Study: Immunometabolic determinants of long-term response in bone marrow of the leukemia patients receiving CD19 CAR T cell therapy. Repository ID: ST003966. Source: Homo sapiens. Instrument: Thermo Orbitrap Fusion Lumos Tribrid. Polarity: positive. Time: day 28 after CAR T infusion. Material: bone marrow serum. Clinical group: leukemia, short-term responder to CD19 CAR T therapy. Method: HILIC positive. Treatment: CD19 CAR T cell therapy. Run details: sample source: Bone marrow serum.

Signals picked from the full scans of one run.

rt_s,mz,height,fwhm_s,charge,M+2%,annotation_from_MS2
329,520.3398,6.4e8,3,1,-,
329,578.3929,7.2e6,3,1,-,
329,178.2906,6.4e6,4,-,-,
329,508.3399,2.9e6,4,-,-,
329,478.3289,3.6e6,3,-,-,C24H49NO6P+
329,104.1070,2.8e6,5,-,-,
330,496.3399,1.0e9,3,1,5,LPC 16:0; C24H50NO7P [M+H]+
330,518.3233,1.9e7,4,1,-,C24H50NNaO7P+
330,554.3928,9.9e6,3,1,-,
330,508.3761,5.6e6,3,1,-,
330,178.2871,5.0e6,3,-,-,
330,124.0841,2.3e6,3,-,-,
330,494.3244,2.8e7,3,1,-,
331,482.3241,1.9e7,2,1,5,
331,95.0684,2.4e6,2,-,-,
331,438.2979,2.3e6,2,-,-,
332,94.0651,4.1e7,4,1,-,C6H8N+
332,482.3602,1.6e7,2,1,-,LPC O-16:0; C24H52NO6P [M+H]+
332,337.2737,3.2e6,2,1,-,
333,468.3083,4.8e7,3,1,4,LPC 14:0; C22H46NO7P [M+H]+
333,111.0553,7.6e6,16,1,-,C5H7N2O+
333,312.2171,2.4e6,6,-,-,CAR 10:2; C17H29NO4 [M+H]+
333,159.0764,2.4e6,9,-,-,
333,247.1442,2.2e7,6,1,1,Hypaphorine; C14H18N2O2 [M+H]+
333,526.2924,1.3e7,2,1,-,C27H45NO7P+
334,502.2924,1.9e7,2,1,-,
334,188.0707,7.8e6,6,1,-,
334,305.1974,2.5e6,6,1,-,
334,480.3079,2.5e7,2,1,-,C23H47NO7P+
335,500.2759,3.2e6,3,1,-,
336,478.2926,5.7e7,2,1,-,
336,310.2014,5.1e6,3,1,-,C17H28NO4+
336,337.2737,3.3e6,2,1,-,
336,454.2928,1.4e7,2,1,3,C21H45NO7P+
337,288.2171,7.9e6,3,1,2,
337,476.2767,4.1e6,2,1,-,C23H43NO7P+
339,86.0964,9.0e6,4,1,-,C5H12N+
339,74.0964,9.9e6,13,-,-,
341,583.2547,6.4e6,3,1,-,
341,512.3343,4.0e6,5,1,5,
343,286.2013,1.9e7,2,1,-,C15H28NO4+
343,338.1499,8.7e6,4,1,2,
344,74.0964,9.4e6,12,1,-,
344,248.0755,4.5e6,4,1,-,
344,226.0936,1.8e7,5,1,-,
344,152.0567,9.9e6,4,1,-,C5H6N5O+
344,284.1467,3.6e6,4,1,-,
344,118.1226,2.9e6,10,1,-,C6H16NO+
345,247.1666,5.0e6,15,1,-,C12H19N6+
345,104.1070,4.0e7,2,1,-,
346,414.3003,1.3e7,3,1,-,C26H40NO3+
346,450.3213,6.6e6,3,1,-,C26H44NO5+
346,432.3107,5.1e6,3,1,-,Glycoursodeoxycholic acid; C26H43NO5 [M+H-H2O]+
346,526.2646,1.4e7,2,1,6,
346,463.2327,1.0e7,2,1,-,C25H35O8+
346,287.2008,3.0e6,2,1,-,C19H27O2+
346,531.2198,2.9e6,2,1,-,C26H36NaO10+
347,104.1069,5.6e8,4,1,-,
347,299.1392,5.0e6,3,1,-,
347,585.2704,2.7e6,3,1,9,
349,104.1071,5.7e8,2,1,-,
349,105.1100,3.2e7,3,1,-,
350,260.1857,3.5e6,3,1,2,C13H26NO4+
350,118.1226,2.7e6,8,-,-,C6H16NO+
352,264.1595,1.5e7,12,-,-,C15H22NO3+
353,104.1071,3.0e7,2,1,-,
360,280.1544,3.5e6,3,1,-,Phenylacetyl-carnitine; C15H22NO4 [M]+
360,74.0964,3.8e6,35,-,-,
362,246.1701,2.8e6,6,1,-,
368,265.1184,2.0e7,2,1,1,Phenylacetylglutamine; C13H16N2O4 [M+H]+
368,130.0499,2.3e6,2,1,-,
370,199.1012,4.0e6,8,1,5,C8H15N4S+
372,173.1285,2.2e6,4,1,-,C8H17N2O2+
372,265.1183,8.5e6,3,1,-,
373,132.1019,4.2e6,4,1,-,C6H14NO2+
376,118.1226,5.2e6,7,1,-,C6H16NO+
376,299.1392,2.7e6,8,1,2,
376,112.0505,2.6e6,4,1,-,
377,265.1629,2.4e6,28,-,-,
379,232.1545,2.9e7,4,1,1,C11H22NO4+
379,245.0769,2.1e6,3,1,-,C9H13N2O6+
380,267.0588,3.9e6,3,1,-,
380,106.0862,2.2e6,6,1,2,Diethanolamine; C4H11NO2 [M+H]+
383,265.1771,2.9e6,12,1,-,
388,158.1176,2.3e7,4,1,-,
388,137.0709,1.3e7,3,1,-,1-Methylnicotinamide; C7H9N2O [M]+
388,110.0600,4.3e6,3,1,-,C6H8NO+
389,121.0840,2.1e7,2,-,-,
389,246.0908,4.6e6,4,1,4,C9H16N3O3S+
390,171.1127,1.7e7,5,1,-,
390,200.1281,2.4e6,5,1,-,C10H18NO3+
391,167.0895,1.1e8,4,1,-,
391,166.0863,9.4e7,4,-,-,
391,121.0840,5.1e7,5,1,-,
391,120.0808,4.6e7,5,-,-,
391,118.0651,6.1e6,5,-,-,
391,103.0542,6.1e6,5,-,-,
391,104.0575,6.0e6,4,1,2,
391,146.0600,3.2e6,4,1,-,C9H8NO+
391,119.0685,2.1e6,4,1,9,
392,188.0706,5.0e7,3,1,-,
392,205.0971,4.3e7,3,1,1,
392,227.0792,5.0e6,3,1,-,
392,159.0916,2.8e6,4,1,-,C10H11N2+
392,144.0808,2.3e6,3,1,-,
394,144.1019,4.9e7,2,1,-,
394,86.0964,1.6e7,2,1,-,C5H12N+
394,118.0862,9.9e6,2,1,-,
395,132.1020,5.6e7,3,1,-,C6H14NO2+
395,121.0842,7.5e6,4,-,-,
395,159.1128,4.1e6,5,1,-,C7H15N2O2+
395,279.0840,3.0e6,4,1,-,
396,167.1629,1.6e7,5,1,-,
396,209.0921,8.7e6,4,1,-,Kynurenine; C10H12N2O3 [M+H]+
396,192.0655,2.3e6,4,1,-,C10H10NO3+
396,144.1019,8.3e7,3,1,-,
396,132.1019,6.5e7,4,1,-,C6H14NO2+
396,130.0863,2.5e7,6,1,2,C6H12NO2+
396,86.0964,1.9e7,5,1,-,C5H12N+
396,84.0808,5.1e6,7,-,-,
396,133.1051,4.4e6,3,1,-,
399,218.1388,7.4e7,3,1,1,
400,184.0903,1.2e7,5,1,4,
401,118.0863,3.6e8,6,1,-,
401,119.0893,2.0e7,6,1,-,
401,140.0682,1.4e7,5,1,-,
401,235.1654,4.6e6,3,1,-,C10H23N2O4+
401,257.1473,3.9e6,3,1,-,
401,176.1394,3.6e6,6,1,-,
403,86.0965,1.1e7,2,1,-,C5H12N+
404,286.1075,3.8e6,3,1,-,C16H16NO4+
407,132.1019,7.3e7,5,1,-,
407,86.0964,3.3e7,5,1,-,C5H12N+
407,220.1082,5.0e6,6,1,2,C11H14N3O2+
407,133.1051,4.9e6,5,1,-,
407,203.0526,2.5e6,5,1,-,
407,106.0862,4.4e6,7,1,-,Diethanolamine; C4H11NO2 [M+H]+
408,84.9112,4.0e6,2,-,-,
409,84.9112,1.3e7,3,-,-,
409,86.9086,5.9e6,4,-,-,
409,72.0808,3.5e6,3,1,-,
411,316.9203,8.8e6,8,-,-,
411,156.0421,7.1e6,2,1,8,
411,218.9433,6.5e6,3,-,-,
411,208.0136,4.0e6,2,-,-,
411,112.8957,2.9e6,12,-,-,
411,193.9980,2.4e6,2,-,-,
411,414.8973,3.0e6,6,-,-,
411,308.8498,2.1e6,6,-,-,
412,166.9507,2.5e6,6,-,-,
413,234.9173,2.4e8,5,1,22,
413,332.8943,2.3e8,5,1,29,
413,136.9402,2.2e8,5,1,16,
413,430.8710,3.6e7,5,1,36,
413,528.8478,2.6e7,5,1,41,
413,626.8249,1.0e7,4,1,51,
413,336.8902,7.0e6,5,1,5,
413,238.9133,3.9e6,5,1,-,
413,724.8013,2.4e6,5,1,67,
415,176.8753,4.5e6,9,-,-,
416,176.0109,4.4e7,3,1,7,
416,267.1106,3.7e6,3,1,6,C11H20KN2O3+
417,138.0549,3.7e7,3,1,-,C7H8NO2+
417,229.1548,4.1e6,9,1,-,C11H21N2O3+
417,139.0582,2.8e6,3,1,-,
417,106.0862,3.4e6,10,-,-,Diethanolamine; C4H11NO2 [M+H]+
418,150.0583,5.6e6,2,1,6,Methionine; C5H11NO2S [M+H]+
419,118.0862,4.0e6,9,-,-,
421,282.1197,7.8e6,4,1,1,
422,157.0971,2.4e7,5,1,-,C7H13N2O2+
424,85.0281,2.1e6,2,-,-,C4H5O2+
426,242.0783,3.5e6,5,1,6,
427,204.1225,4.8e8,4,1,1,C9H18NO4+
427,226.1044,7.8e6,4,1,-,
427,85.0281,6.6e6,3,1,-,C4H5O2+
430,184.1330,2.9e6,4,1,-,C10H18NO2+
430,264.1591,8.3e6,16,-,-,C15H22NO3+
431,104.0705,6.4e6,6,1,-,
431,160.0966,9.5e6,5,1,-,C7H14NO3+
431,235.1804,9.5e6,24,-,-,C14H23N2O+
431,219.0264,5.3e6,8,1,7,
431,188.1280,2.4e6,5,1,-,C9H18NO3+
433,76.0756,6.8e6,2,-,-,
433,148.0968,3.4e6,5,1,-,C6H14NO3+
434,151.1440,7.6e6,2,1,-,C6H19N2O2+
434,158.0672,4.0e6,2,-,-,C4H8N5O2+
434,80.1309,5.7e7,3,1,-,
435,126.1364,9.2e7,4,1,1,
435,203.0526,7.4e7,5,1,1,
435,76.0757,3.5e7,3,1,-,
435,118.0862,1.8e7,5,1,-,
435,72.0808,1.0e7,3,1,-,
435,180.0492,9.8e6,6,1,-,C4H7N5NaO2+
435,383.1156,6.2e6,5,1,3,
435,80.1310,4.8e7,3,1,-,
436,170.1004,1.2e8,2,1,-,
436,252.1035,2.1e7,3,1,-,
436,162.0501,2.0e7,2,1,-,
436,326.0564,1.2e7,3,-,-,
436,98.0576,7.4e6,2,-,-,
436,399.2146,7.1e6,2,-,-,
436,158.0673,5.4e6,5,-,-,C4H8N5O2+
436,317.2116,5.0e6,2,-,-,
436,244.0534,3.7e6,2,-,-,
436,481.2175,3.1e6,2,-,-,
436,226.0452,2.6e6,3,1,-,
436,389.1489,2.4e6,2,-,-,
436,169.0942,2.2e6,2,-,-,
437,334.1066,7.3e7,3,1,1,
437,416.1097,1.8e7,2,1,-,
437,116.0706,1.6e7,3,-,-,
437,498.1125,1.2e7,2,1,-,
437,580.1154,7.1e6,3,1,-,
437,408.0595,3.0e6,2,-,-,
437,490.0620,2.4e6,2,-,-,
438,160.0345,3.2e7,3,1,-,
438,324.0407,2.7e7,3,1,-,
438,406.0438,8.9e6,3,1,-,
438,242.0377,8.7e6,3,1,-,
438,488.0466,7.0e6,3,1,-,
438,202.0311,6.2e6,3,-,-,
438,284.0343,3.9e6,3,-,-,
438,662.1183,2.9e6,3,-,-,
438,570.0493,4.3e6,3,-,-,
439,135.0028,3.3e6,10,-,-,
439,178.2877,4.5e6,4,-,-,
440,104.9955,2.9e6,7,-,-,
440,599.0157,2.3e6,6,-,-,
441,679.0133,2.4e7,6,1,5,
441,761.0158,1.4e7,6,1,8,
441,228.0105,6.2e6,2,-,-,
441,392.0166,4.6e6,2,-,-,
441,310.0137,3.2e6,2,-,-,
442,268.9986,1.3e9,7,1,1,
442,351.0015,3.8e8,7,1,2,
442,433.0045,3.3e8,7,1,2,
442,515.0073,1.8e8,6,1,3,
442,299.0092,2.6e6,7,-,-,
442,186.9954,5.8e8,7,1,1,
442,104.9923,3.1e8,8,1,-,
442,597.0107,5.9e7,6,1,-,
442,169.9858,6.1e6,3,-,-,
442,333.9920,5.7e6,2,-,-,
442,251.9889,3.3e6,3,-,-,
442,254.9828,2.4e6,7,-,-,
442,415.9955,2.3e6,2,-,-,
443,178.2899,3.3e6,2,-,-,
444,225.0347,9.5e6,3,1,-,
444,285.0558,2.7e6,3,-,-,
444,165.0134,2.1e6,4,-,-,
445,184.0946,2.4e6,3,-,-,
446,80.1309,2.3e6,3,-,-,
447,174.0138,4.9e6,3,1,-,
447,338.0200,4.3e6,3,1,-,
447,256.0169,3.6e6,3,-,-,
447,420.0232,2.6e6,3,1,-,
448,353.0106,1.4e7,4,1,-,
448,435.0132,7.9e6,4,1,-,
449,167.0229,5.1e7,3,1,1,
449,189.0047,3.8e7,3,1,1,
449,271.0076,2.4e7,3,1,1,
449,333.0385,1.7e7,3,1,-,
449,355.0202,1.3e7,3,1,-,
449,311.0567,1.1e7,2,1,-,
449,499.0537,2.6e6,2,-,-,
449,437.0231,2.5e6,3,-,-,
449,521.0354,2.3e6,3,-,-,
449,249.0260,2.1e6,3,-,-,
451,80.1310,2.1e6,4,-,-,
451,433.0044,4.4e7,5,1,-,
451,515.0072,2.0e7,5,1,-,
452,597.0106,5.6e6,4,1,-,
453,312.0408,8.8e6,4,1,11,
453,394.0436,2.3e6,4,1,27,
454,148.0345,8.8e6,4,1,-,
454,126.1364,2.7e6,3,-,-,
455,167.0229,1.8e7,3,1,-,
455,189.0047,1.5e7,3,1,-,
455,271.0077,9.0e6,3,1,-,
455,333.0386,6.6e6,2,-,-,
455,353.0107,5.5e6,4,1,-,
455,355.0204,5.5e6,2,-,-,
455,311.0568,3.8e6,2,-,-,
456,162.9978,2.1e6,3,-,-,
456,184.9799,2.2e6,3,-,-,
457,126.1365,2.4e6,3,-,-,
457,267.0890,1.4e7,3,1,5,
461,126.1365,2.3e6,15,-,-,
475,134.0187,3.2e6,2,-,-,
476,184.0944,3.8e7,4,1,-,
476,102.0913,2.8e6,2,1,-,C5H12NO+
476,103.0389,2.4e6,2,1,-,C4H7O3+
477,134.0188,6.9e6,5,1,-,
477,323.2176,6.2e6,3,1,-,C14H31N2O6+
477,162.1125,9.3e8,4,1,-,C7H16NO3+
477,163.1092,3.1e6,4,-,-,
477,176.1281,2.7e6,3,1,-,C8H18NO3+
478,132.0656,3.7e6,4,1,-,
479,90.0549,2.0e7,5,1,1,
480,133.0736,2.5e6,2,-,-,
480,329.0922,2.4e6,5,1,-,
481,132.0767,2.3e8,4,1,-,
481,154.0587,2.8e7,3,1,-,
481,136.0480,1.6e7,3,1,-,
481,263.1463,7.9e6,3,1,-,C8H19N6O4+
481,285.1283,3.4e6,3,1,-,
481,188.1030,2.7e6,5,1,-,C7H14N3O3+
481,176.0407,7.3e6,5,1,-,
481,307.1103,2.9e6,3,1,-,
484,104.9923,4.4e6,11,-,-,
484,186.9954,3.1e6,9,1,-,
490,229.1548,4.8e6,10,1,-,C11H21N2O3+
490,118.0611,4.6e6,3,1,3,C3H8N3O2+
491,120.0655,1.0e7,5,1,-,
491,164.0293,6.5e6,8,1,-,
491,305.0698,2.4e6,6,1,-,
491,74.0600,2.3e6,5,1,-,
491,102.0549,2.2e6,6,1,-,
492,129.0658,2.1e7,3,1,1,C5H9N2O2+
492,83.0603,3.0e6,4,1,-,C4H7N2+
492,173.0298,2.2e6,4,1,-,
494,160.1332,2.7e7,4,1,-,C8H18NO2+
495,90.0549,2.3e6,4,1,-,C3H8NO2+
497,217.1296,2.4e6,4,1,-,
497,148.0427,2.6e6,3,1,-,C5H10NO2S+
499,146.1176,4.7e7,3,1,-,C7H16NO2+
499,190.9927,2.3e6,4,1,-,
500,283.0836,2.6e6,2,1,4,
503,104.9923,2.4e6,9,-,-,
507,197.1033,6.9e6,4,1,-,C8H13N4O2+
508,280.0920,7.9e7,3,1,1,
508,448.1428,3.9e6,2,1,-,
508,221.0187,3.4e6,3,-,-,
508,537.1945,2.8e6,2,1,-,C16H40N2NaO12P2+
508,296.0661,2.2e6,3,1,10,C8H20NO6P [M+K]+
508,258.1102,2.4e8,2,1,1,C8H21NO6P+
508,84.0444,4.1e7,4,1,-,C4H6NO+
508,104.1070,4.8e6,3,1,-,
508,515.2124,2.8e6,3,1,-,C16H41N2O12P2+
508,101.0709,2.6e6,2,1,-,C4H9N2O+
509,147.0765,2.7e8,4,1,1,Glutamine; C5H10N2O3 [M+H]+
509,130.0499,1.8e8,4,1,1,
509,131.0531,9.5e6,4,1,-,
509,148.0734,2.1e6,3,-,-,
510,151.0477,2.7e6,3,1,-,
510,169.0584,2.6e7,6,1,1,
511,191.0404,8.3e6,6,1,-,
511,359.0914,3.4e6,5,1,-,
513,106.0499,2.8e6,4,1,-,SERINE; C3H7NO3 [M+H]+
515,290.1600,2.3e6,3,1,-,
517,155.0427,6.7e6,2,1,-,
517,177.0247,4.9e6,4,1,-,
518,133.0608,2.2e7,4,1,1,
518,365.1052,3.0e6,4,1,3,
520,216.0632,3.6e6,3,1,-,
520,238.0453,2.6e6,3,1,-,
520,176.1031,5.5e7,3,1,1,
520,198.0850,5.2e7,4,1,1,
520,159.0765,3.3e7,3,1,-,
520,113.0710,3.1e6,3,1,-,
520,373.1807,2.9e6,3,1,-,C12H26N6NaO6+
521,220.0670,4.5e6,4,1,-,
529,147.0765,3.9e6,4,-,-,Glutamine; C5H10N2O3 [M+H]+
530,264.1595,9.5e6,46,1,-,C15H22NO3+
530,214.1187,2.6e6,6,1,-,
534,262.1287,4.1e6,2,1,-,CAR 4:1;O2; C11H19NO6 [M+H]+
536,170.0924,7.4e7,8,1,-,C7H12N3O2+
537,148.0604,6.8e7,3,1,1,glutamic acid; C5H9NO4 [M+H]+
537,130.0498,1.4e7,3,1,-,
537,84.0443,9.6e6,3,1,-,C4H6NO+
537,192.0243,3.3e6,3,1,-,
537,102.0549,2.8e6,3,1,-,
539,156.0767,2.9e7,7,1,-,histidine; C6H9N3O2 [M+H]+
539,203.1502,2.5e7,5,1,-,C8H19N4O2+
539,110.0712,6.4e6,5,1,-,C5H8N3+
539,162.0760,2.9e6,2,1,-,
541,176.0666,1.1e7,2,1,-,Guanidinosuccinate; C5H9N3O4 [M+H]+
541,219.0976,6.6e6,2,1,-,Gamma-Glutamylalanine; C8H14N2O5 [M+H]+
542,272.0177,3.1e6,11,1,36,
542,111.0552,2.6e6,12,1,-,C5H7N2O+
543,355.0115,2.6e7,3,1,55,
543,359.0072,9.6e6,3,1,4,
544,110.0712,2.1e6,8,-,-,C5H8N3+
545,188.1394,8.6e6,4,1,-,NIL; C8H17N3O2 [M+H]+
547,363.0359,3.3e6,14,-,-,
548,174.1237,3.8e6,4,1,-,NIO; C7H15N3O2 [M+H]+
549,367.9912,3.1e6,15,-,-,
550,161.1284,3.4e6,3,1,-,N-Methyllysine; C7H16N2O2 [M+H]+
551,276.1191,1.7e7,2,1,2,C10H18N3O6+
553,346.0095,1.5e8,13,1,2,
553,302.0198,1.9e7,13,-,-,
553,344.0147,9.6e6,13,1,-,
554,349.0171,4.2e6,5,-,-,
555,282.0578,2.8e6,4,1,8,C8H16N3O4S2+
556,175.1190,9.3e7,3,1,-,
556,520.1209,3.0e6,3,1,-,
557,130.0974,8.2e6,6,1,-,C5H12N3O+
557,492.1149,3.6e6,3,1,-,
558,147.1128,6.8e7,5,1,-,
558,130.0863,3.0e7,5,1,-,C6H12NO2+
